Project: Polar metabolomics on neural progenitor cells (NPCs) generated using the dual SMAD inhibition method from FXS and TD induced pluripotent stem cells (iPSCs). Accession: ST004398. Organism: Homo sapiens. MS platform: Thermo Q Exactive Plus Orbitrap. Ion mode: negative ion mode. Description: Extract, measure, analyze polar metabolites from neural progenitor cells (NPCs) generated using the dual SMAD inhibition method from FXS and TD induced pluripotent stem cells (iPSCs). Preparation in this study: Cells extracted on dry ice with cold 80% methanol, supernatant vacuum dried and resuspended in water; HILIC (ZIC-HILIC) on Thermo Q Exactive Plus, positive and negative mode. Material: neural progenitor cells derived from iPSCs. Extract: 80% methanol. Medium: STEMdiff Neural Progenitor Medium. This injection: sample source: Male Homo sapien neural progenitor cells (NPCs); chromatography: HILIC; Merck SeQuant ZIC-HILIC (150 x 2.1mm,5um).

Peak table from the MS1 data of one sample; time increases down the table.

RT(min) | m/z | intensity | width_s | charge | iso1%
5.23 | 169.051 | 4.6e5 | 6 | - | -
5.23 | 147.030 | 4.6e5 | 10 | - | -
5.23 | 104.024 | 4.6e5 | 10 | - | -
5.23 | 178.061 | 4.5e5 | 11 | - | -
5.23 | 135.019 | 4.1e5 | 10 | - | -
5.23 | 142.040 | 4.1e5 | 10 | - | -
5.23 | 204.088 | 3.8e5 | 13 | - | -
5.23 | 97.003 | 3.6e5 | 10 | - | -
5.23 | 151.061 | 3.4e5 | 14 | - | -
5.23 | 141.029 | 3.4e5 | 10 | - | -
5.23 | 154.946 | 3.3e5 | 37 | - | -
5.23 | 177.041 | 3.3e5 | 13 | - | -
5.23 | 172.051 | 3.0e5 | 6 | - | -
5.23 | 185.046 | 2.7e5 | 11 | - | -
5.23 | 126.030 | 2.7e5 | 9 | - | -
5.23 | 215.093 | 2.5e5 | 4 | - | -
5.23 | 168.041 | 2.5e5 | 14 | - | -
5.23 | 217.073 | 2.5e5 | 9 | - | -
5.23 | 72.992 | 2.4e5 | 14 | - | -
5.23 | 180.077 | 2.3e5 | 11 | - | -
5.23 | 187.081 | 2.2e5 | 10 | - | -
5.23 | 139.014 | 2.2e5 | 13 | - | -
5.23 | 149.082 | 2.0e5 | 10 | - | -
5.23 | 124.014 | 2.0e5 | 6 | - | -
5.23 | 137.054 | 1.9e5 | 10 | - | -
5.23 | 336.899 | 1.9e5 | 33 | - | -
5.23 | 190.061 | 1.8e5 | 13 | - | -
5.23 | 220.084 | 1.8e5 | 6 | - | -
5.23 | 155.045 | 1.8e5 | 10 | - | -
5.23 | 100.998 | 1.7e5 | 7 | - | -
5.23 | 164.057 | 1.7e5 | 13 | - | -
5.23 | 153.066 | 1.6e5 | 13 | - | -
5.23 | 216.052 | 1.6e5 | 6 | - | -
5.23 | 348.953 | 1.5e5 | 15 | - | -
5.23 | 166.025 | 1.3e5 | 7 | - | -
5.23 | 112.003 | 1.3e5 | 11 | - | -
5.23 | 223.083 | 1.3e5 | 4 | - | -
5.26 | 149.046 | 1.3e6 | 36 | - | -
5.26 | 152.045 | 8.4e5 | 14 | - | -
5.26 | 158.046 | 7.5e5 | 14 | - | -
5.26 | 135.030 | 7.3e5 | 14 | - | -
5.26 | 201.078 | 6.9e5 | 14 | - | -
5.26 | 159.030 | 6.0e5 | 13 | - | -
5.26 | 135.067 | 5.7e5 | 13 | - | -
5.26 | 196.062 | 5.5e5 | 13 | - | -
5.26 | 199.073 | 5.1e5 | 7 | - | -
5.26 | 156.056 | 4.9e5 | 13 | - | -
5.26 | 176.046 | 4.7e5 | 11 | - | -
5.26 | 243.100 | 4.7e5 | 6 | - | -
5.26 | 241.084 | 4.3e5 | 6 | - | -
5.26 | 211.073 | 3.9e5 | 13 | - | -
5.26 | 218.068 | 3.9e5 | 6 | - | -
5.26 | 137.046 | 3.7e5 | 14 | - | -
5.26 | 176.057 | 3.6e5 | 41 | - | -
5.26 | 143.035 | 3.6e5 | 6 | - | -
5.26 | 251.071 | 3.6e5 | 15 | - | -
5.26 | 223.073 | 3.4e5 | 6 | - | -
5.26 | 94.040 | 3.1e5 | 14 | - | -
5.26 | 283.164 | 3.1e5 | 7 | 1 | 10
5.26 | 189.041 | 3.0e5 | 13 | - | -
5.26 | 170.046 | 2.9e5 | 24 | - | -
5.26 | 187.073 | 2.8e5 | 14 | - | -
5.26 | 165.041 | 2.7e5 | 13 | - | -
5.26 | 144.019 | 2.6e5 | 26 | - | -
5.26 | 108.032 | 2.5e5 | 11 | - | -
5.26 | 131.043 | 2.4e5 | 10 | - | -
5.26 | 207.088 | 2.1e5 | 11 | - | -
5.26 | 126.018 | 2.0e5 | 11 | - | -
5.26 | 168.077 | 1.9e5 | 10 | - | -
5.26 | 80.024 | 1.8e5 | 7 | - | -
5.26 | 234.099 | 1.8e5 | 13 | - | -
5.26 | 232.924 | 1.7e5 | 34 | - | -
5.26 | 160.070 | 1.7e5 | 13 | - | -
5.26 | 192.077 | 1.7e5 | 6 | - | -
5.26 | 254.105 | 1.5e5 | 6 | - | -
5.26 | 257.079 | 1.5e5 | 6 | - | -
5.26 | 227.093 | 1.4e5 | 6 | - | -
5.26 | 244.120 | 1.4e5 | 6 | - | -
5.26 | 110.071 | 1.3e5 | 7 | - | -
5.26 | 80.010 | 1.3e5 | 58 | - | -
5.26 | 304.053 | 1.3e5 | 7 | - | -
5.28 | 166.053 | 1.2e6 | 205 | - | -
5.28 | 103.039 | 8.8e5 | 18 | - | -
5.28 | 258.921 | 3.2e5 | 47 | - | -
5.30 | 113.023 | 1.4e5 | 16 | - | -
5.33 | 146.965 | 5.4e5 | 9 | - | -
5.33 | 235.953 | 4.0e5 | 7 | - | -
5.33 | 152.001 | 1.9e5 | 13 | - | -
5.33 | 122.032 | 1.4e5 | 11 | - | -
5.33 | 313.931 | 2.1e5 | 7 | - | -
5.35 | 322.069 | 7.8e5 | 5 | - | -
5.35 | 92.032 | 1.8e5 | 6 | - | -
5.37 | 299.066 | 3.2e5 | 6 | - | -
5.37 | 489.034 | 2.1e5 | 6 | 1 | 22
5.37 | 147.055 | 1.8e5 | 8 | - | -
5.37 | 118.003 | 1.8e5 | 8 | - | -
5.37 | 97.003 | 1.7e5 | 7 | - | -
5.37 | 141.029 | 1.7e5 | 7 | - | -
5.37 | 149.035 | 1.7e5 | 8 | - | -
5.37 | 115.029 | 1.6e5 | 8 | - | -
5.37 | 144.019 | 1.6e5 | 6 | - | -
5.37 | 220.083 | 1.4e5 | 7 | - | -
5.37 | 76.987 | 1.4e5 | 7 | - | -
5.38 | 411.057 | 1.2e6 | 7 | 1 | 15
5.38 | 519.154 | 2.1e5 | 5 | - | -
5.40 | 76.003 | 2.2e5 | 7 | - | -
5.40 | 280.079 | 2.0e5 | 5 | - | -
5.40 | 437.053 | 1.9e5 | 6 | - | -
5.40 | 735.269 | 1.6e5 | 6 | - | -
5.40 | 180.077 | 1.6e5 | 10 | - | -
5.40 | 212.057 | 1.5e5 | 8 | - | -
5.40 | 419.043 | 4.6e5 | 4 | 1 | 14
5.40 | 418.047 | 1.4e5 | 6 | - | -
5.42 | 196.072 | 9.7e5 | 11 | - | -
5.42 | 189.003 | 2.4e5 | 10 | - | -
5.42 | 266.089 | 2.2e5 | 13 | - | -
5.42 | 155.035 | 1.9e5 | 8 | - | -
5.42 | 109.003 | 1.6e5 | 7 | - | -
5.42 | 172.070 | 1.6e5 | 8 | - | -
5.42 | 218.068 | 1.6e5 | 11 | - | -
5.42 | 185.111 | 1.5e5 | 17 | - | -
5.44 | 80.964 | 4.1e5 | 4 | - | -
5.47 | 434.172 | 7.7e5 | 13 | 1 | 24
5.47 | 129.018 | 1.9e5 | 14 | - | -
5.49 | 138.066 | 1.0e6 | 20 | - | -
5.49 | 237.041 | 4.1e5 | 4 | - | -
5.49 | 79.953 | 3.2e5 | 8 | - | -
5.49 | 157.086 | 2.2e5 | 16 | - | -
5.49 | 182.963 | 1.6e5 | 8 | - | -
5.50 | 238.106 | 1.9e5 | 7 | - | -
5.51 | 237.068 | 9.0e5 | 10 | - | -
5.51 | 80.964 | 4.3e5 | 6 | - | -
5.51 | 223.073 | 2.5e5 | 7 | - | -
5.51 | 79.029 | 2.3e5 | 7 | - | -
5.51 | 277.071 | 2.2e5 | 3 | - | -
5.51 | 193.065 | 2.2e5 | 8 | - | -
5.51 | 187.073 | 1.8e5 | 11 | - | -
5.51 | 428.106 | 1.3e5 | 8 | - | -
5.52 | 457.177 | 1.9e5 | 12 | - | -
5.52 | 267.073 | 1.4e5 | 10 | - | -
5.54 | 237.111 | 7.3e5 | 18 | - | -
5.54 | 89.024 | 6.0e5 | 11 | - | -
5.54 | 115.014 | 3.9e5 | 6 | - | -
5.54 | 136.005 | 2.0e5 | 7 | - | -
5.56 | 94.003 | 1.1e6 | 7 | - | -
5.56 | 237.072 | 1.1e6 | 14 | - | -
5.56 | 237.064 | 7.3e5 | 8 | - | -
5.56 | 117.019 | 6.8e5 | 7 | - | -
5.56 | 299.092 | 6.7e5 | 15 | - | -
5.56 | 104.024 | 4.2e5 | 7 | - | -
5.56 | 251.071 | 3.1e5 | 6 | - | -
5.56 | 176.057 | 2.9e5 | 7 | - | -
5.56 | 72.008 | 1.9e5 | 35 | - | -
5.58 | 240.084 | 2.8e5 | 13 | - | -
5.58 | 119.034 | 1.7e5 | 11 | - | -
5.58 | 81.950 | 1.4e5 | 8 | - | -
5.59 | 238.875 | 5.8e5 | 13 | - | -
5.59 | 473.175 | 3.2e5 | 10 | - | -
5.61 | 235.327 | 5.8e5 | 13 | - | -
5.61 | 475.176 | 4.9e5 | 8 | - | -
5.61 | 475.219 | 2.6e5 | 11 | - | -
5.63 | 90.026 | 1.1e6 | 28 | - | -
5.63 | 240.098 | 4.4e5 | 15 | - | -
5.63 | 125.071 | 2.6e5 | 7 | - | -
5.64 | 237.055 | 7.3e5 | 6 | - | -
5.64 | 269.082 | 3.1e5 | 9 | - | -
5.64 | 237.139 | 3.0e5 | 6 | - | -
5.64 | 251.071 | 2.8e5 | 5 | - | -
5.66 | 94.037 | 2.6e5 | 112 | - | -
5.66 | 713.291 | 2.5e5 | 6 | - | -
5.66 | 93.970 | 2.4e5 | 15 | - | -
5.66 | 414.156 | 1.3e5 | 7 | - | -
5.66 | 237.142 | 2.9e5 | 10 | - | -
5.68 | 242.104 | 3.7e5 | 6 | - | -
5.68 | 252.100 | 3.6e5 | 7 | - | -
5.68 | 223.073 | 3.5e5 | 6 | - | -
5.68 | 237.040 | 3.3e5 | 4 | - | -
5.68 | 193.065 | 2.8e5 | 4 | - | -
5.68 | 257.115 | 2.6e5 | 7 | - | -
5.68 | 269.116 | 2.1e5 | 15 | - | -
5.68 | 257.079 | 1.8e5 | 7 | - | -
5.68 | 273.110 | 1.4e5 | 8 | - | -
5.68 | 237.205 | 4.3e5 | 10 | - | -
5.68 | 237.044 | 3.4e5 | 11 | - | -
5.68 | 277.071 | 2.0e5 | 10 | - | -
5.68 | 275.047 | 1.8e5 | 45 | - | -
5.70 | 235.329 | 3.1e5 | 3 | - | -
5.70 | 238.873 | 2.9e5 | 3 | - | -
5.70 | 260.077 | 1.7e5 | 31 | - | -
5.71 | 227.068 | 1.8e5 | 7 | - | -
5.71 | 246.099 | 1.6e5 | 13 | - | -
5.73 | 427.103 | 9.6e5 | 18 | 1 | 18
5.73 | 237.051 | 2.8e5 | 6 | - | -
5.73 | 212.075 | 2.2e5 | 171 | - | -
5.73 | 103.039 | 2.0e5 | 40 | - | -
5.73 | 79.956 | 1.9e5 | 7 | - | -
5.73 | 411.108 | 2.3e5 | 11 | - | -
5.75 | 148.043 | 1.2e6 | 13 | - | -
5.75 | 448.180 | 2.9e5 | 37 | - | -
5.75 | 335.069 | 2.5e5 | 13 | - | -
5.75 | 411.156 | 1.6e5 | 10 | - | -
5.77 | 203.082 | 1.0e6 | 16 | - | -
5.77 | 189.003 | 2.6e5 | 25 | - | -
5.77 | 382.129 | 1.7e5 | 8 | - | -
5.77 | 139.014 | 1.4e5 | 6 | - | -
5.78 | 237.064 | 1.3e5 | 6 | - | -
5.80 | 425.171 | 3.5e5 | 10 | 1 | 22
5.80 | 109.003 | 2.3e5 | 7 | - | -
5.80 | 735.270 | 1.8e5 | 11 | - | -
5.80 | 220.084 | 1.6e5 | 9 | - | -
5.80 | 89.020 | 1.6e5 | 7 | - | -
5.80 | 182.056 | 1.5e5 | 10 | - | -
5.80 | 137.054 | 1.5e5 | 8 | - | -
5.80 | 173.056 | 1.4e5 | 17 | - | -
5.80 | 513.146 | 3.9e5 | 17 | 1 | 19
5.82 | 126.018 | 6.5e5 | 14 | - | -
5.82 | 419.043 | 4.7e5 | 10 | 1 | 19
5.82 | 757.254 | 1.8e5 | 13 | - | -
5.82 | 72.008 | 1.6e5 | 54 | - | -
5.82 | 178.073 | 1.6e5 | 11 | - | -
5.82 | 154.025 | 1.5e5 | 7 | - | -
5.82 | 176.065 | 1.4e5 | 7 | - | -
5.82 | 149.071 | 1.2e5 | 20 | - | -
5.82 | 384.145 | 4.4e5 | 10 | 1 | 16
5.82 | 437.053 | 1.9e5 | 13 | - | -
5.84 | 144.029 | 1.1e6 | 13 | - | -
5.84 | 187.072 | 4.1e5 | 13 | - | -
5.84 | 137.060 | 3.1e5 | 118 | - | -
5.84 | 192.033 | 3.1e5 | 14 | - | -
5.84 | 118.003 | 2.0e5 | 10 | - | -
5.84 | 144.019 | 1.8e5 | 13 | - | -
5.84 | 206.068 | 1.6e5 | 7 | - | -
5.84 | 182.963 | 1.5e5 | 51 | - | -
5.84 | 153.066 | 1.5e5 | 10 | - | -
5.87 | 212.057 | 1.9e5 | 9 | - | -
5.87 | 264.100 | 1.8e5 | 6 | - | -
5.87 | 519.155 | 1.8e5 | 17 | - | -
5.87 | 192.077 | 1.5e5 | 8 | - | -
5.87 | 181.051 | 1.4e5 | 6 | - | -
5.87 | 180.041 | 1.4e5 | 7 | - | -
5.87 | 123.038 | 1.4e5 | 10 | - | -
5.87 | 124.014 | 1.4e5 | 13 | - | -
5.87 | 215.068 | 1.3e5 | 8 | - | -
5.87 | 194.056 | 1.3e5 | 20 | - | -
5.89 | 104.034 | 3.9e5 | 14 | - | -
5.89 | 176.001 | 3.0e5 | 13 | - | -
5.91 | 84.044 | 3.7e5 | 17 | - | -
5.91 | 441.166 | 3.4e5 | 14 | - | -
5.91 | 412.058 | 2.8e5 | 31 | - | -
5.94 | 320.062 | 2.3e5 | 14 | 1 | 11
5.94 | 413.053 | 1.7e5 | 31 | - | -
5.94 | 293.099 | 1.4e5 | 10 | - | -
5.96 | 124.990 | 1.2e6 | 13 | - | -
5.96 | 338.073 | 7.4e5 | 14 | 1 | 14
5.96 | 146.039 | 1.9e5 | 9 | - | -
5.96 | 146.040 | 1.9e5 | 9 | - | -
5.99 | 406.127 | 5.5e5 | 12 | 1 | 14
5.99 | 203.067 | 3.8e5 | 19 | - | -
5.99 | 320.011 | 3.1e5 | 15 | - | -
5.99 | 119.034 | 2.1e5 | 14 | - | -
5.99 | 124.047 | 2.1e5 | 107 | - | -
5.99 | 315.081 | 1.7e5 | 10 | - | -
6.01 | 168.027 | 2.4e5 | 14 | - | -
6.03 | 242.078 | 6.2e5 | 13 | 1 | 15
6.03 | 226.073 | 2.9e5 | 7 | - | -
6.03 | 123.030 | 2.6e5 | 30 | - | -
6.03 | 170.046 | 2.4e5 | 21 | - | -
6.03 | 124.014 | 2.1e5 | 7 | - | -
6.03 | 182.056 | 2.0e5 | 11 | - | -
6.03 | 187.081 | 1.7e5 | 21 | - | -
6.03 | 137.054 | 1.7e5 | 7 | - | -
6.03 | 100.998 | 1.6e5 | 19 | - | -
6.03 | 156.041 | 1.6e5 | 9 | - | -
6.03 | 129.029 | 1.6e5 | 10 | - | -
6.03 | 123.066 | 1.5e5 | 24 | - | -
6.03 | 206.068 | 1.5e5 | 20 | - | -
6.03 | 188.082 | 1.5e5 | 17 | - | -
6.03 | 123.038 | 1.5e5 | 7 | - | -
6.03 | 192.077 | 1.5e5 | 13 | - | -
6.03 | 197.057 | 1.4e5 | 9 | - | -
6.03 | 124.059 | 1.4e5 | 26 | - | -
6.03 | 181.072 | 1.3e5 | 7 | - | -
6.03 | 102.018 | 1.3e5 | 27 | - | -
6.06 | 299.066 | 3.2e5 | 33 | 1 | 9
6.06 | 109.003 | 1.9e5 | 7 | - | -
6.06 | 185.111 | 1.4e5 | 60 | - | -
6.06 | 85.003 | 1.3e5 | 14 | - | -
6.06 | 179.093 | 1.3e5 | 26 | - | -
6.08 | 139.014 | 1.5e5 | 16 | - | -
6.10 | 489.035 | 4.1e5 | 30 | 1 | 23
6.10 | 135.970 | 1.7e5 | 72 | - | -
6.13 | 365.038 | 1.7e5 | 27 | - | -
6.18 | 108.995 | 5.7e5 | 13 | - | -
6.20 | 243.062 | 3.5e5 | 13 | - | -
6.22 | 134.046 | 3.5e5 | 77 | - | -
6.22 | 157.025 | 1.8e5 | 13 | - | -
6.25 | 107.049 | 3.4e5 | 128 | - | -
6.25 | 228.932 | 1.8e5 | 25 | - | -
6.27 | 151.025 | 1.7e5 | 16 | - | -
6.27 | 201.041 | 1.4e5 | 6 | - | -
6.27 | 140.965 | 1.4e5 | 13 | - | -
6.27 | 188.939 | 1.3e5 | 26 | - | -
6.30 | 186.041 | 1.6e5 | 6 | - | -
6.30 | 197.057 | 1.6e5 | 20 | - | -
6.30 | 127.014 | 1.5e5 | 24 | - | -
6.30 | 192.088 | 1.5e5 | 13 | - | -
6.30 | 121.003 | 1.5e5 | 20 | - | -
6.30 | 129.029 | 1.4e5 | 16 | - | -
6.30 | 164.057 | 1.3e5 | 17 | - | -
6.32 | 171.102 | 1.6e5 | 63 | - | -
6.34 | 372.971 | 3.9e5 | 14 | - | -
6.34 | 112.984 | 1.8e5 | 61 | - | -
6.34 | 173.056 | 1.6e5 | 16 | - | -
6.34 | 132.029 | 1.5e5 | 6 | - | -
6.34 | 149.071 | 1.4e5 | 20 | - | -
6.37 | 294.994 | 5.7e5 | 13 | 1 | 4
6.39 | 160.070 | 1.9e5 | 17 | - | -
6.39 | 339.200 | 1.7e5 | 68 | - | -
6.39 | 390.982 | 1.3e5 | 14 | - | -
6.41 | 152.995 | 9.4e5 | 14 | - | -
6.41 | 251.105 | 2.3e5 | 20 | - | -
6.42 | 255.133 | 1.5e5 | 10 | - | -
6.44 | 162.959 | 3.1e5 | 36 | - | -
6.44 | 87.044 | 2.8e5 | 114 | - | -
6.44 | 136.014 | 2.0e5 | 27 | - | -
6.44 | 106.048 | 1.9e5 | 30 | - | -
6.44 | 157.086 | 1.7e5 | 26 | - | -
6.44 | 194.939 | 1.6e5 | 36 | - | -
6.46 | 117.020 | 6.0e5 | 20 | - | -
6.46 | 106.036 | 2.1e5 | 36 | - | -
6.46 | 122.966 | 1.9e5 | 34 | - | -
6.46 | 93.027 | 1.4e5 | 10 | - | -
6.46 | 85.003 | 1.3e5 | 7 | - | -
6.46 | 131.060 | 1.3e5 | 21 | - | -
6.49 | 166.053 | 1.2e6 | 94 | - | -
6.49 | 298.914 | 1.7e5 | 40 | - | -
6.51 | 138.066 | 1.3e6 | 27 | - | -
6.51 | 127.050 | 4.9e5 | 93 | - | -
6.51 | 100.984 | 4.3e5 | 90 | - | -
6.51 | 96.976 | 3.4e5 | 107 | - | -
6.51 | 115.050 | 3.2e5 | 84 | - | -
6.51 | 123.038 | 2.0e5 | 21 | - | -
6.51 | 195.067 | 1.6e5 | 10 | - | -
6.51 | 167.045 | 1.5e5 | 9 | - | -
6.51 | 126.066 | 1.4e5 | 9 | - | -
6.51 | 96.019 | 1.3e5 | 7 | - | -
6.51 | 115.002 | 1.3e5 | 6 | - | -
6.51 | 282.085 | 5.0e5 | 14 | - | -
6.51 | 332.011 | 1.5e5 | 16 | - | -
6.53 | 350.073 | 1.9e5 | 16 | - | -
6.53 | 91.039 | 1.8e5 | 111 | - | -
6.53 | 100.998 | 1.4e5 | 11 | - | -
6.53 | 171.030 | 1.3e5 | 11 | - | -
6.53 | 122.032 | 1.3e5 | 10 | - | -
6.56 | 164.071 | 1.7e5 | 47 | - | -
6.58 | 251.101 | 3.4e5 | 10 | - | -
6.58 | 142.050 | 1.3e5 | 53 | - | -
6.60 | 172.046 | 1.8e5 | 14 | - | -
6.61 | 376.119 | 1.8e5 | 17 | 1 | 19
6.63 | 317.099 | 3.2e5 | 10 | 1 | 26
6.63 | 288.022 | 1.9e5 | 13 | - | -
6.63 | 143.070 | 1.4e5 | 60 | - | -
6.63 | 134.972 | 1.4e5 | 16 | - | -
6.63 | 154.047 | 1.3e5 | 6 | - | -
6.63 | 279.100 | 1.3e5 | 27 | - | -
6.63 | 260.013 | 1.3e5 | 11 | - | -
6.65 | 130.050 | 1.5e5 | 21 | - | -
6.65 | 154.086 | 1.4e5 | 11 | - | -
6.65 | 126.055 | 1.3e5 | 18 | - | -
6.67 | 317.112 | 2.8e5 | 10 | - | -
6.70 | 117.019 | 7.8e5 | 6 | - | -
6.70 | 227.105 | 3.5e5 | 16 | - | -
6.70 | 168.041 | 3.3e5 | 24 | - | -
6.70 | 93.044 | 3.0e5 | 24 | - | -
6.70 | 141.066 | 2.8e5 | 71 | - | -
6.70 | 168.077 | 2.7e5 | 34 | - | -
6.70 | 136.014 | 2.5e5 | 7 | - | -
6.70 | 137.071 | 2.4e5 | 50 | - | -
6.70 | 189.089 | 2.4e5 | 16 | - | -
6.70 | 140.985 | 2.2e5 | 50 | - | -
6.70 | 192.088 | 2.1e5 | 18 | - | -
6.70 | 112.003 | 2.1e5 | 44 | - | -
6.70 | 139.061 | 2.0e5 | 26 | - | -
6.70 | 73.016 | 1.9e5 | 47 | - | -
6.70 | 214.109 | 1.8e5 | 13 | - | -
6.70 | 102.018 | 1.8e5 | 18 | - | -
6.70 | 163.069 | 1.7e5 | 13 | - | -
6.70 | 215.104 | 1.7e5 | 20 | - | -
6.70 | 190.081 | 1.7e5 | 7 | - | -
6.70 | 242.068 | 1.6e5 | 22 | - | -
6.70 | 101.034 | 1.6e5 | 27 | - | -
6.70 | 132.029 | 1.5e5 | 6 | - | -
6.70 | 195.067 | 1.5e5 | 8 | - | -
6.70 | 103.039 | 1.4e5 | 16 | - | -
6.70 | 113.023 | 1.4e5 | 10 | - | -
6.72 | 311.169 | 3.0e5 | 78 | - | -
6.72 | 218.022 | 1.6e5 | 13 | - | -
6.73 | 325.185 | 4.3e5 | 80 | 1 | 22
6.73 | 279.164 | 1.8e5 | 84 | 1 | 15
6.74 | 151.061 | 6.4e5 | 14 | - | -
